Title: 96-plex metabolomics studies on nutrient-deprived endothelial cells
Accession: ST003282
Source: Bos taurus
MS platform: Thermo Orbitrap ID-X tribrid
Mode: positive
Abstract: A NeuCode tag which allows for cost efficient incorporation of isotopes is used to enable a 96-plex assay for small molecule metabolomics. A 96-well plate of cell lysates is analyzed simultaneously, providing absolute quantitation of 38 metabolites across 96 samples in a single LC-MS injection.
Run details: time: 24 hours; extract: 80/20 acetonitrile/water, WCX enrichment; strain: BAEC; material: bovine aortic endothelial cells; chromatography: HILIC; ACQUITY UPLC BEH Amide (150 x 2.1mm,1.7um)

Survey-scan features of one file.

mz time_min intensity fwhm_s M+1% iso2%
278.287 13.01 2.7e5 4 - -
276.272 13.01 2.2e5 5 - -
284.282 13.01 2.2e5 17 - -
278.284 13.01 2.1e5 4 21 -
276.275 13.01 1.5e5 6 - -
280.270 13.01 1.1e5 6 - -
254.265 13.03 1.1e6 4 31 -
253.761 13.03 9.2e5 4 - -
257.793 13.03 8.1e5 4 - -
257.278 13.03 5.2e5 4 - -
255.322 13.03 4.8e5 4 - -
253.767 13.03 4.5e5 5 - -
255.290 13.03 3.0e5 3 28 -
253.777 13.03 2.4e5 3 - -
254.783 13.03 1.7e5 4 - -
252.767 13.03 1.3e5 5 - -
250.747 13.03 1.3e5 4 - -
277.278 13.03 5.8e5 4 - -
279.320 13.03 1.2e5 8 31 -
250.771 13.04 1.0e6 4 25 -
250.782 13.04 4.2e5 4 - -
255.767 13.04 2.4e5 4 - -
254.760 13.04 2.4e5 6 - -
252.253 13.04 1.7e5 5 - -
257.740 13.04 1.6e5 4 - -
251.292 13.04 1.4e5 7 - -
251.272 13.04 1.3e5 6 - -
284.326 13.04 1.2e5 3 - -
251.287 13.06 8.3e5 4 - -
250.784 13.06 7.0e5 4 - -
251.286 13.06 5.9e5 5 - -
252.291 13.06 5.2e5 4 - -
255.739 13.06 3.8e5 3 17 -
254.732 13.06 2.1e5 5 - -
252.275 13.06 2.0e5 5 - -
255.780 13.06 1.9e5 3 - -
254.823 13.06 1.8e5 6 - -
253.805 13.06 1.2e5 5 - -
283.295 13.06 3.7e5 5 - -
282.297 13.06 2.3e5 4 - -
283.301 13.06 2.1e5 11 - -
284.335 13.06 1.9e5 4 - -
281.292 13.06 1.3e5 5 37 -
257.295 13.08 3.4e5 4 - -
286.195 13.08 8.5e5 4 - -
284.782 13.08 3.5e5 3 - -
285.785 13.08 3.4e5 5 - -
285.308 13.08 2.1e5 7 - -
281.294 13.08 2.0e5 4 - -
281.307 13.08 1.9e5 4 38 -
275.817 13.08 1.8e5 4 - -
279.300 13.08 1.8e5 4 23 -
275.304 13.08 1.5e5 4 - -
259.792 13.10 9.4e5 4 18 -
251.232 13.10 1.6e5 5 - -
252.238 13.10 1.5e5 7 - -
250.776 13.10 1.4e5 4 - -
285.192 13.10 4.2e5 5 - -
284.286 13.10 2.8e5 6 20 -
278.288 13.10 2.6e5 6 33 -
277.285 13.10 2.3e5 7 32 -
280.300 13.10 1.7e5 5 36 -
278.290 13.10 1.3e5 6 - -
257.284 13.11 1.0e6 6 - -
257.780 13.11 9.2e5 4 - -
256.773 13.11 7.7e5 5 21 -
258.786 13.11 7.0e5 4 - -
249.768 13.11 2.9e5 3 - -
286.201 13.11 8.0e5 5 - -
285.289 13.11 3.7e5 5 31 -
286.295 13.11 3.0e5 5 - -
286.198 13.11 2.8e5 6 - -
284.170 13.11 2.1e5 6 - -
286.182 13.11 2.0e5 5 - -
286.176 13.11 1.8e5 5 - -
285.173 13.11 1.8e5 6 - -
285.179 13.11 1.2e5 5 - -
260.812 13.13 3.5e5 4 - -
250.248 13.13 1.9e5 4 - -
252.302 13.13 1.4e5 4 - -
252.295 13.13 1.4e5 5 - -
254.276 13.13 1.3e5 13 - -
285.283 13.13 3.4e5 4 - -
282.279 13.13 1.3e5 8 - -
281.308 13.13 1.2e5 8 - -
260.309 13.15 3.0e5 4 - -
250.730 13.15 2.0e5 5 - -
258.801 13.17 8.1e5 4 - -
254.258 13.17 2.9e5 4 - -
277.774 13.17 1.4e5 4 - -
258.300 13.18 9.3e5 6 - -
257.293 13.18 5.9e5 4 53 -
258.281 13.18 4.6e5 4 - -
253.764 13.18 2.2e5 7 - -
252.760 13.18 2.0e5 6 - -
256.326 13.18 1.6e5 10 - -
258.290 13.18 1.5e5 7 - -
251.751 13.18 1.3e5 5 - -
281.826 13.18 2.4e5 7 50 -
281.822 13.18 1.9e5 5 26 -
